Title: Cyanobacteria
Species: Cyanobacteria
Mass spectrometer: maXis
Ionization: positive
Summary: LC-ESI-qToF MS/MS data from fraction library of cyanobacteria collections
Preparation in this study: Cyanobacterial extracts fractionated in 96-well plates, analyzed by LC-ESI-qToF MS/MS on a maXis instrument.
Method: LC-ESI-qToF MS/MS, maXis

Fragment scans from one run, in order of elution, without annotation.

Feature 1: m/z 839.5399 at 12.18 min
+++ [30-100%]: 583.2488	837.4771
++ [10-30%]: 226.9520	585.4514	634.8735	702.8669
+ [0-10%]: 547.4596	566.8870	581.2314	584.2563

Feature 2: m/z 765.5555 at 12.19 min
+++ [30-100%]: 226.9538	481.2830	483.2955	511.2849	522.5985	561.3893	589.4783	590.4740	763.5245	763.5864

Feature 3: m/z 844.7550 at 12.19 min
+++ [30-100%]: 226.9558	293.2053	585.4443	587.4612	615.4889	840.4968	841.4991	841.6889	842.5049	842.6908

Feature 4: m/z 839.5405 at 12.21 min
+++ [30-100%]: 226.9508	837.4794
++ [10-30%]: 158.9655	293.2055	362.9281	566.8925	583.2517	584.2591	586.4506	770.8610

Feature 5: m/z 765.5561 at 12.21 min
+++ [30-100%]: 149.1321	165.1677	226.9474	423.2839	484.2967	495.8139	498.8965	511.2828	522.6020	763.5141

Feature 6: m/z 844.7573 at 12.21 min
+++ [30-100%]: 291.1933	615.5021	840.4959	841.5000	841.6882	842.5252	842.7016
++ [10-30%]: 523.7042	551.4976	588.4595

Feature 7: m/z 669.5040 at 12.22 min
+++ [30-100%]: 629.3705
++ [10-30%]: 226.9515	630.3757	631.3691
+ [0-10%]: 269.1487	362.9334	456.3527	666.5941	667.4973	667.5887

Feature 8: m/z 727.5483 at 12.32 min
+++ [30-100%]: 685.4310	686.4342
++ [10-30%]: 687.4384
+ [0-10%]: 226.9515	258.1130	657.6333	688.4318	695.4359	724.6685	725.6706

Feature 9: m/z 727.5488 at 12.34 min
+++ [30-100%]: 685.4332	686.4355
++ [10-30%]: 687.4412
+ [0-10%]: 291.1900	297.2007	492.5500	524.9490	688.4482	725.5721	727.5566

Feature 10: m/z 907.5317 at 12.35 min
+++ [30-100%]: 226.9558	839.4883	840.4913
++ [10-30%]: 362.9278	430.9143	566.8887	583.2463	702.8796	838.4918	841.4969

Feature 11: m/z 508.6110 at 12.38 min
+++ [30-100%]: 226.9483	256.2935	270.3185	281.2489	464.5286	506.5639
++ [10-30%]: 116.9176	282.3480	370.7865	439.1502

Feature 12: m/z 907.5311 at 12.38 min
+++ [30-100%]: 839.4877
++ [10-30%]: 226.9503	294.9406	430.9062	583.2493	634.8748	702.8702	840.4949	841.4928
+ [0-10%]: 362.9272

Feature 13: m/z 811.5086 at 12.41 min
+++ [30-100%]: 146.1181	226.9513	329.0168	331.0232	555.2175	583.2525	584.2498	585.2458
++ [10-30%]: 481.2353	586.2532

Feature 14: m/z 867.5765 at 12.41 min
+++ [30-100%]: 226.9543	583.2540	609.2590	863.4822	865.5006
++ [10-30%]: 362.9217	430.9144	611.2802	634.8732	865.6683

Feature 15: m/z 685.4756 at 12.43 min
+++ [30-100%]: 158.9683	173.1694	195.0031	219.1685	226.9571	621.4111	674.4233	682.5850	683.4301	683.5651

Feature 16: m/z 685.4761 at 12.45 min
+++ [30-100%]: 158.9728	231.1655	430.9104	447.9105	460.3379	506.3104	598.2245	683.4341	683.5833	683.6268

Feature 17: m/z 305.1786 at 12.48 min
+++ [30-100%]: 86.0286	122.9985	174.1506	185.8947	212.2365	219.8559	249.2554	287.1069	303.1534	303.2517

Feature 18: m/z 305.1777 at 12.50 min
+++ [30-100%]: 124.9664	158.9536	174.1537	176.0708	207.1366	234.0075	235.1261	253.1419	303.1441	303.2265
